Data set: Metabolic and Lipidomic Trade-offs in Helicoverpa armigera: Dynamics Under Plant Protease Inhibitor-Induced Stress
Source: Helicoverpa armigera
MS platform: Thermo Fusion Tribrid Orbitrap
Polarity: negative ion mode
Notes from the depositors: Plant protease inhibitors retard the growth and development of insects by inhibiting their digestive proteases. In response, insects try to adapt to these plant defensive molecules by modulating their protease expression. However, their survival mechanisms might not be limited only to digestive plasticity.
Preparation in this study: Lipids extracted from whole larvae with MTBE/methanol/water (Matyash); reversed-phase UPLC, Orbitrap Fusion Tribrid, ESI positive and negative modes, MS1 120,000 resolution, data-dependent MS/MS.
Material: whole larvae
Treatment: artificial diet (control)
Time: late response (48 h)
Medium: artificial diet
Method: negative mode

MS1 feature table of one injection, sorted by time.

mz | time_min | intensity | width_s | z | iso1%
1006.744 | 17.05 | 1.0e4 | 57 | - | -
482.793 | 17.05 | 9.8e3 | 14 | - | -
860.315 | 17.05 | 9.3e3 | 59 | - | -
579.874 | 17.08 | 5.4e4 | 129 | - | -
675.837 | 17.08 | 3.5e4 | 100 | - | -
773.805 | 17.08 | 2.7e4 | 106 | - | -
721.807 | 17.08 | 1.7e4 | 102 | - | -
574.854 | 17.08 | 1.2e4 | 86 | - | -
663.434 | 17.08 | 1.2e4 | 66 | - | -
621.359 | 17.08 | 1.0e4 | 16 | - | -
606.892 | 17.08 | 9.0e3 | 32 | - | -
691.466 | 17.11 | 1.5e4 | 74 | - | -
935.799 | 17.11 | 1.3e4 | 93 | - | -
609.847 | 17.11 | 1.1e4 | 22 | - | -
554.908 | 17.11 | 1.0e4 | 98 | - | -
919.309 | 17.11 | 9.9e3 | 13 | - | -
762.851 | 17.11 | 9.8e3 | 14 | - | -
1147.734 | 17.14 | 1.2e4 | 54 | - | -
792.327 | 17.14 | 1.0e4 | 34 | - | -
642.842 | 17.17 | 2.6e4 | 97 | - | -
942.773 | 17.17 | 1.3e4 | 93 | - | -
821.306 | 17.17 | 1.1e4 | 45 | - | -
633.114 | 17.17 | 1.0e4 | 111 | - | -
855.300 | 17.17 | 9.9e3 | 34 | - | -
732.816 | 17.17 | 9.0e3 | 100 | - | -
671.821 | 17.20 | 1.8e4 | 95 | 1 | 55
904.763 | 17.20 | 1.3e4 | 77 | - | -
958.816 | 17.20 | 1.2e4 | 9 | - | -
666.807 | 17.20 | 1.1e4 | 64 | - | -
938.757 | 17.20 | 1.0e4 | 47 | - | -
1036.722 | 17.23 | 1.4e4 | 90 | - | -
665.845 | 17.23 | 1.4e4 | 91 | - | -
1017.772 | 17.23 | 1.1e4 | 23 | - | -
511.886 | 17.26 | 4.5e4 | 126 | - | -
676.835 | 17.26 | 3.6e4 | 90 | - | -
709.831 | 17.26 | 3.2e4 | 68 | - | -
807.796 | 17.26 | 2.4e4 | 75 | - | -
977.766 | 17.26 | 2.2e4 | 79 | - | -
738.810 | 17.26 | 1.7e4 | 90 | - | -
649.857 | 17.26 | 1.7e4 | 118 | - | -
